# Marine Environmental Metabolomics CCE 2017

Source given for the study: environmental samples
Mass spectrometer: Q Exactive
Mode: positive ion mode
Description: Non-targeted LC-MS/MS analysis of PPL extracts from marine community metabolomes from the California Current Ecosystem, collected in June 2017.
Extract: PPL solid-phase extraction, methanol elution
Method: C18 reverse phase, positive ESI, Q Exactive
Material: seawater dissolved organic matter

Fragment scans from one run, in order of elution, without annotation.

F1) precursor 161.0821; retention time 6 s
DOMINANT: [161.0825,120.0557,93.0448]
INTERMEDIATE: [134.0713,121.0635,119.0605,111.0553,96.0445,95.0604,92.0496,79.0293]
MINOR: [144.0556,136.0505,133.1014,119.0343,108.0559,107.0603,105.0702,105.0448,94.0527,94.0403]

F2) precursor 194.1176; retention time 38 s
DOMINANT: [194.1177,135.0441]
MINOR: [176.1069,107.0493]

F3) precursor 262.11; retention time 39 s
DOMINANT: [262.1082]
INTERMEDIATE: [244.1325,216.1380,216.1025]
MINOR: [244.1704,244.0962,218.1171,217.1352,202.1223,202.0861,200.1435,198.1275,192.1020,188.1069]

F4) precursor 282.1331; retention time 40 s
DOMINANT: [282.1338]
INTERMEDIATE: [236.1283,224.0921,194.1177,178.0863,151.0755,149.0963]
MINOR: [264.1603,264.1181,264.0870,246.1304,240.1230,222.1481,222.1131,218.1175,206.0810,191.1067,176.1066,172.0606,160.0758,132.0809,131.0854,111.0804,107.0858,105.0701,94.0652,93.0700,80.0496]

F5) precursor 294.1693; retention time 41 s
DOMINANT: [294.1700]
MINOR: [277.1183,276.1602,276.1242,258.1504,250.1809,248.1651,234.1487,234.1129,230.1541,220.1338,208.1338,120.0811]

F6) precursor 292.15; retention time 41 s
DOMINANT: [274.1448,274.1115]
INTERMEDIATE: [275.1401,274.1815,256.1319,246.1492,246.1140,232.1340,230.1546,204.1021,174.1280]

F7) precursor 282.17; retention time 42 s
DOMINANT: [282.1700]
INTERMEDIATE: [236.1282,224.0920,194.1177,178.0863,151.0756,149.0962]
MINOR: [264.1185,246.1318,240.1231,222.1482,222.1124,218.1172,206.0815,191.1066,190.1223,176.1074,164.0710,160.0759,134.0961,132.0808,131.0856,111.0805,107.0855,105.0702,94.0651,93.0699,80.0497]

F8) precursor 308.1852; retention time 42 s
DOMINANT: [308.1854]
MINOR: [291.1338,290.1765,290.1439,290.1056,276.1591,274.9067,262.1455,262.1193,248.1281,204.1746,204.1022,164.1432]

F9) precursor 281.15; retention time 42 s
DOMINANT: [281.1507]
INTERMEDIATE: [263.1391,245.1288]
MINOR: [264.0873,263.1037,245.0911,237.1241,236.0932,235.1082,219.1495,219.1130,217.1218,217.0994,207.1138,193.1338,165.1028,163.0867,122.0714]

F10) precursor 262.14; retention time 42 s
DOMINANT: [262.1440]
MINOR: [244.1688,244.1343,244.0969,218.1176,216.1400,216.1018,202.1237,200.1425,198.1271,192.1015]

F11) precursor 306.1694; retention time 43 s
DOMINANT: [306.1702]
MINOR: [289.1181,288.1605,288.1275,288.0926,262.9185,262.1804,246.1125,242.0811,187.8894,119.0485]

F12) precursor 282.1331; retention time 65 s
DOMINANT: [282.1341]
INTERMEDIATE: [236.1279,224.0924,178.0865]
MINOR: [264.1622,264.1259,264.0870,240.1222,224.1271,222.1135,221.0943,218.1175,194.1175,191.1066,190.0865,176.1068,164.0711,161.0956,160.0760,151.0757,149.0959,136.0623,131.0858,120.0808,119.0851,107.0857,94.0649,93.0699]

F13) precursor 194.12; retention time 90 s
DOMINANT: [194.1175,135.0441]
MINOR: [176.1068,176.0708,170.9730,149.0598,148.0755,142.9783,141.9706,107.0491]

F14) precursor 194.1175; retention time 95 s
DOMINANT: [194.1175,135.0441]
MINOR: [176.1066,176.0702,170.9736,149.0598,148.0760,142.9781,141.9704,135.0807,107.0491]

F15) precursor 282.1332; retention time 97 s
DOMINANT: [282.1341]
INTERMEDIATE: [236.1279,224.0921,194.1176,178.0862,151.0751]
MINOR: [264.1613,264.1210,264.0846,246.1322,246.0764,240.1228,222.1493,222.1137,218.1179,218.0815,206.0818,192.1022,191.1065,190.1226,160.0759,149.0963,133.0647,132.0808,111.0804,105.0702,94.0651,80.0497]

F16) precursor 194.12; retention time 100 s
DOMINANT: [194.1176,135.0441]
MINOR: [176.1063,176.0707,170.9733,166.0860,149.0598,148.0759,142.9780,141.9705,107.0491]

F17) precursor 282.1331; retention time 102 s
DOMINANT: [282.1339]
INTERMEDIATE: [236.1282,224.0918,194.1177,178.0863,149.0963]
MINOR: [264.1622,264.1192,264.0848,240.1229,236.0929,222.1125,218.1175,206.0815,191.1065,190.1223,176.1069,164.0707,160.0760,151.0758,132.0810,126.0557,124.0760,107.0858,105.0699,94.0652,93.0697,91.0540]

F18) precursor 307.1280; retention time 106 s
DOMINANT: [307.1292]
INTERMEDIATE: [289.1180]
MINOR: [290.1024,289.1513,289.0809,279.1337,271.1075,261.1483,261.1227,261.0875,245.1285,243.1371,243.1154,229.1210,215.1428,215.1064,215.0706,201.1281,200.1070,187.0757,161.0968,159.1170,157.1015,151.0757,145.1017,133.1013,131.0862,109.0648]

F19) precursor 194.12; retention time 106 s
DOMINANT: [194.1175,135.0441]
MINOR: [176.1067,176.0696,170.9729,166.0860,149.0597,148.1122,148.0760,147.1167,142.9779,141.9708,107.0492]

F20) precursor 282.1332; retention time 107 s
DOMINANT: [282.1339]
INTERMEDIATE: [236.1283,224.0919,194.1179,178.0864,151.0755,149.0963]
MINOR: [264.1200,264.0838,246.1316,240.1232,222.1493,222.1127,218.1180,191.1066,180.1024,176.1072,170.0816,160.0756,152.0707,132.0810,131.0856,126.0549,111.0805,107.0855,105.0700,94.0654,80.0497]

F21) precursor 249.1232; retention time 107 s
DOMINANT: [249.1240]
INTERMEDIATE: [231.1139,187.1231]
MINOR: [232.1331,232.0971,231.1493,231.0772,213.1022,204.1023,203.1438,203.1209,203.1049,202.0868,175.1121,175.0758,172.0997,170.0972,162.0911,161.0958,160.0758,159.1171,158.0968,157.1015,147.0803,144.0808,133.1011,119.0855,111.0442]

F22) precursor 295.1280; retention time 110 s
DOMINANT: [295.1291]
INTERMEDIATE: [277.1181,120.0808]
MINOR: [278.1022,277.1497,277.0812,259.1072,251.1394,250.1079,249.1226,249.0889,233.1287,232.0974,231.1371,231.1125,189.0911,188.1071,165.0907,162.0910,161.0962,159.0811,148.0605,145.1016,133.1012,123.0792,122.0604,109.0648,107.0859]

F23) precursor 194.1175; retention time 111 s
DOMINANT: [194.1176,135.0441]
MINOR: [176.1062,176.0699,170.9739,166.0864,149.0601,148.1117,148.0751,147.1171,142.9783,107.0492]

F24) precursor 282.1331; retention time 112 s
DOMINANT: [282.1337]
INTERMEDIATE: [236.1283,224.0920,194.1177,178.0864,149.0963]
MINOR: [264.1640,264.1205,264.0842,240.1232,222.1122,218.1180,206.0815,191.1068,190.1230,176.1070,170.0814,160.0756,151.0756,133.0647,132.0809,131.0851,126.0549,107.0858,105.0700,94.0652,93.0700,80.0498]

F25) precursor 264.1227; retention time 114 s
DOMINANT: [264.1233]
INTERMEDIATE: [246.1123]
MINOR: [247.1084,246.1505,246.0903,246.0742,236.1286,222.1127,220.1335,219.1136,218.1175,202.1231,200.1078,196.0963,190.0866,176.0705,174.0917,160.1123]

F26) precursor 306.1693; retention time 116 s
DOMINANT: [306.1701]
MINOR: [289.1194,288.1626,288.1272,288.0964,262.1447,261.1225,260.1664,260.1297,260.0890,247.0719,246.1132,244.1331,243.1346,191.0825,190.0859,162.0546,103.9501]

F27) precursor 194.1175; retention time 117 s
DOMINANT: [194.1176,135.0441]
MINOR: [177.1028,176.1071,176.0705,170.9731,166.0862,149.0598,148.1118,148.0758,147.1171,142.9783,107.0491,91.0544]

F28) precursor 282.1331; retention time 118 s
DOMINANT: [282.1335]
INTERMEDIATE: [236.1283,224.0920,194.1177,178.0864,151.0755,149.0962]
MINOR: [264.1207,240.1230,222.1126,218.1176,209.1174,206.0811,191.1067,190.1228,176.1069,172.0605,163.1122,160.0759,133.0650,132.0809,131.0857,111.0806,107.0856,105.0700,94.0652,93.0699,80.0496]

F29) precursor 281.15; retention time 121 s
DOMINANT: [281.1501]
INTERMEDIATE: [263.1391,245.1286]
MINOR: [264.1229,264.0862,263.1038,245.0920,237.1233,236.0920,235.1478,235.1082,221.0929,220.0975,219.1132,207.1132,189.0897,182.0815,178.0868,174.0912,165.0912,165.0551,162.0410,161.0962,147.0800,136.0757,136.0618,119.0857,107.0856]

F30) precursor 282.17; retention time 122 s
DOMINANT: [282.1698]
INTERMEDIATE: [236.1284,224.0922,194.1180,191.1064,178.0865,151.0754,149.0962]
MINOR: [264.1606,264.1194,264.0846,246.1322,240.1228,236.0914,222.1492,222.1132,218.1179,218.0820,206.0817,176.1070,170.0815,160.0750,132.0808,131.0855,111.0806,107.0856,105.0699,94.0653]

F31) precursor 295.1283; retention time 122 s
DOMINANT: [295.1294,277.1179]
MINOR: [278.1021,277.1523,277.0825,260.0912,259.1076,251.1394,250.1087,249.1231,235.1104,234.1129,233.1304,232.0969,231.1144,205.0981,203.0701,189.0909,188.1077,175.1126,175.0754,161.0962,161.0600,148.0758,147.0807,138.0913,131.0858,107.0857]

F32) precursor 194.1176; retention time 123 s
DOMINANT: [194.1177,135.0441]
INTERMEDIATE: [176.1068,147.1169]
MINOR: [176.0703,170.9734,166.0862,149.0597,148.1123,148.0757,142.9786,107.0492]

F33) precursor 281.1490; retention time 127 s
DOMINANT: [281.1491]
INTERMEDIATE: [263.1384,245.1287]
MINOR: [264.1216,264.0860,263.1022,263.0656,245.0884,237.1230,236.0913,235.1074,218.0809,207.1127,192.1013,190.0855,189.0903,175.0748,162.0409,161.0960,151.0756,147.0803,136.0617,131.0854,124.0757,123.0790,119.0854,107.0856,105.0698]

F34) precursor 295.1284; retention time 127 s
DOMINANT: [295.1292]
INTERMEDIATE: [277.1182,259.1072,233.1293]
MINOR: [278.1007,277.1526,277.0818,259.1336,251.1397,250.1077,249.1232,235.1099,232.0971,231.1381,231.1134,215.1178,206.1179,204.1021,203.0710,189.0914,188.1078,175.0752,161.0963,159.0809,140.0711,135.0805,131.0856,119.0856]

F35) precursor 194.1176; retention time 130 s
DOMINANT: [194.1177,135.0441]
INTERMEDIATE: [176.1068]
MINOR: [176.0701,170.9730,166.0863,149.0598,148.1120,148.0758,142.9779,141.9708,107.0492]

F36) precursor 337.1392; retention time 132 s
DOMINANT: [337.1398,319.1285]
INTERMEDIATE: [319.0898,301.1174]
MINOR: [320.1128,319.1634,302.1025,291.1328,291.0919,277.1179,275.1398,274.1075,273.1203,273.0822,255.1023,245.1188,232.0973,231.0642,227.1075,227.0714,213.0902,199.0752,189.0916,185.0959,159.0808,157.1015,143.0861,109.0650]

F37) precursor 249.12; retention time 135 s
DOMINANT: [231.1495,231.1146]
INTERMEDIATE: [231.0762,205.1345,203.1207,176.1073]
MINOR: [232.0971,231.0409,221.1291,214.1227,204.1233,204.1023,202.1219,188.1437,175.1120,175.0749,161.0965,157.1016,133.1011,131.0858]

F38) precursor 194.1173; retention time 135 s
DOMINANT: [194.1173,135.0441]
INTERMEDIATE: [176.1071]
MINOR: [176.0706,170.9732,166.0864,149.0596,148.1122,148.0756,124.0504,107.0493]

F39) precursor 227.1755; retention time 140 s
DOMINANT: [227.1756]
INTERMEDIATE: [209.1650,114.0914,96.0808]
MINOR: [209.1296,209.0968,181.0860,167.0700,163.0752,139.0757,135.0803,125.0597,124.0758,121.0646,115.0756,113.1074,107.0857,97.0647,95.0492,93.0699,79.0545]

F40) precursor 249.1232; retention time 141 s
DOMINANT: [249.1240,231.1494,231.1132]
MINOR: [232.0967,231.0811,231.0403,221.1285,217.0975,214.1230,205.1340,204.1020,203.1559,203.1200,203.0823,202.1227,188.1442,186.1277,176.1074,175.0743,161.0964,157.1010,147.0806,133.1010,131.0858,119.0859,105.0697]

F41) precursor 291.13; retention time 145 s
DOMINANT: [273.1596,273.1234,255.1497,240.1264,226.1105]
INTERMEDIATE: [274.1055,273.0862,247.1444,246.1130,245.1274,185.0966,157.1015]
MINOR: [274.1442,273.0536,247.1101,245.0905,228.1022,227.1217,221.0309,217.1228,202.0866,199.1119,199.0754,191.0821,187.0876,161.0962,135.0809,95.0492]

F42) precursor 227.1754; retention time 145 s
DOMINANT: [227.1755]
INTERMEDIATE: [209.1650,114.0913,96.0808]
MINOR: [210.1112,209.1318,209.0964,209.0780,191.1060,182.0811,181.1334,181.0853,167.0703,163.0755,153.0543,149.0959,138.0910,135.0803,125.0597,124.0754,123.0806,121.0647,115.0753,113.1074,109.0648,107.0855,97.0647,79.0543]

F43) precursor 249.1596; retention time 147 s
DOMINANT: [231.1494]
INTERMEDIATE: [249.1623,231.1129,214.1225]
MINOR: [231.0822,231.0396,205.1340,204.1022,203.1200,203.0838,189.1028,188.1441,186.1278,176.1073]

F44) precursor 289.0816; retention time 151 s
DOMINANT: [289.0825,271.0712]
INTERMEDIATE: [227.0818,184.0756,155.1180]
MINOR: [245.0926,209.0712,137.1075]

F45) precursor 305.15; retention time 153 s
DOMINANT: [305.1507,259.1443]
INTERMEDIATE: [287.1375]
MINOR: [287.1675,287.1009,287.0650,261.1590,261.1234,259.1020,241.1228,231.1126,230.1053,216.1373,216.1026,214.1235,213.0908,207.1383,199.0758,191.0818,188.1071,187.1120,173.0966,171.1170,169.1002,157.1018,145.1012,143.0856,109.0647]

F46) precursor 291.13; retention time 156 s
DOMINANT: [273.1596,255.1493,240.1259,226.1105]
INTERMEDIATE: [273.1237,273.0864,247.1432,245.1273,227.1206]
MINOR: [274.1083,263.1392,259.1141,247.1128,247.0897,246.1125,245.0932,231.1142,230.1174,228.1022,203.1062,202.1230,191.0816,185.0963,171.1168,161.0965,157.1015,152.0706,145.1013]

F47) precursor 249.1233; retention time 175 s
DOMINANT: [249.1238,231.1132]
MINOR: [231.1462,216.0893,204.1020,203.1205,188.0943,133.1014]

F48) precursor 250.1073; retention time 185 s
DOMINANT: [250.1076,232.0969]
INTERMEDIATE: [232.1317,204.1021]
MINOR: [232.1706,232.0600,222.1138,214.1232,208.1332,206.1179,204.1391,204.0660,190.0858,188.1080,186.1272,178.0860,176.1078,176.0710,162.0917,148.0758]

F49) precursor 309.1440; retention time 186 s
DOMINANT: [309.1442,291.1329,265.1546]
INTERMEDIATE: [292.1182,291.0953,263.1382,248.1284,247.1442,230.1179,218.1180,217.0855,202.1227,162.0916,160.0760]
MINOR: [273.1193,246.1121,245.1204,245.0777,203.1055,199.1121,189.0907,180.1021,175.1119,173.0964,161.0962,159.0803,145.1011,124.0760]

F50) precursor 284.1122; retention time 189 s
DOMINANT: [284.1125,266.1023]
INTERMEDIATE: [266.1478,238.1071,220.0973,192.1019,151.0753,107.0855]
MINOR: [266.1787,266.0680,248.1290,248.0914,248.0560,224.1293,222.1130,220.1342,220.0622,194.1173,177.0912,175.0750,170.0929,164.1072,149.0964,133.0650,121.1014,119.0856,109.0649,105.0703]

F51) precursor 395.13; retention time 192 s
DOMINANT: [377.1711,377.1286,359.1161,349.1334,331.1203,313.1069,285.1124]
INTERMEDIATE: [359.1559,341.1033,317.1046,313.1441,303.1230,287.1285,271.0969,257.1161,243.1015,241.1218,241.0871,239.1072,227.1080,225.0925,215.1061,213.0926,211.1121,197.0962,173.0963,163.0755,157.1014]
